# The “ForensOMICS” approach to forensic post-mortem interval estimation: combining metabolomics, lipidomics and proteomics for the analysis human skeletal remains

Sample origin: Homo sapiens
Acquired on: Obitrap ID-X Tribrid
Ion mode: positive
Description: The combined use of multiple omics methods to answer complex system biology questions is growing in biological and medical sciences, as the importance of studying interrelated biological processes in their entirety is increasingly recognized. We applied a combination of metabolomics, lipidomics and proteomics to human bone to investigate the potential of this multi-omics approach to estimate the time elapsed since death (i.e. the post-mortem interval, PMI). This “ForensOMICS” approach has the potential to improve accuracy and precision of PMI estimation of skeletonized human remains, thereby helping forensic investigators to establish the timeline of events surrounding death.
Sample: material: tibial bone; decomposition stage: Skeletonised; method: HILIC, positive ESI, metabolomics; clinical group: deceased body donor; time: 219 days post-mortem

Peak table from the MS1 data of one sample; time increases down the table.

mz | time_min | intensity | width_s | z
636.445 | 0.05 | 7.9e4 | 26 | -
328.232 | 0.06 | 3.2e4 | 4 | -
705.512 | 0.10 | 3.5e4 | 5 | -
820.506 | 0.10 | 3.1e4 | 7 | -
509.698 | 0.11 | 4.5e4 | 9 | -
656.400 | 0.11 | 3.9e4 | 4 | -
543.841 | 0.11 | 3.8e4 | 9 | -
401.764 | 0.14 | 4.7e4 | 8 | -
727.526 | 0.16 | 3.3e4 | 11 | -
173.462 | 0.17 | 2.3e5 | 2 | -
731.959 | 0.22 | 1.5e5 | 6 | -
534.387 | 0.22 | 1.5e5 | 4 | -
775.483 | 0.22 | 1.5e5 | 5 | -
902.125 | 0.22 | 9.4e4 | 4 | -
859.102 | 0.22 | 7.7e4 | 4 | -
666.421 | 0.22 | 7.1e4 | 7 | -
628.194 | 0.22 | 6.7e4 | 3 | -
556.404 | 0.22 | 6.6e4 | 5 | -
261.130 | 0.22 | 5.7e4 | 5 | -
513.320 | 0.22 | 4.8e4 | 2 | -
629.194 | 0.22 | 4.8e4 | 12 | -
672.409 | 0.22 | 4.5e4 | 9 | -
641.776 | 0.22 | 4.4e4 | 6 | -
349.183 | 0.22 | 4.0e4 | 6 | -
701.559 | 0.22 | 4.0e4 | 14 | -
628.383 | 0.22 | 3.9e4 | 11 | -
284.178 | 0.22 | 3.7e4 | 14 | -
924.641 | 0.22 | 3.5e4 | 8 | -
909.621 | 0.22 | 3.4e4 | 9 | 2
656.400 | 0.22 | 3.3e4 | 6 | -
558.917 | 0.22 | 3.1e4 | 5 | -
578.920 | 0.22 | 3.1e4 | 5 | -
828.514 | 0.22 | 3.1e4 | 11 | -
680.805 | 0.24 | 4.3e4 | 14 | -
305.156 | 0.25 | 5.1e4 | 18 | -
519.376 | 0.25 | 4.1e4 | 21 | -
553.354 | 0.29 | 3.2e4 | 5 | -
695.482 | 0.31 | 3.7e4 | 5 | -
627.101 | 0.33 | 6.3e4 | 6 | -
820.508 | 0.33 | 3.4e4 | 28 | -
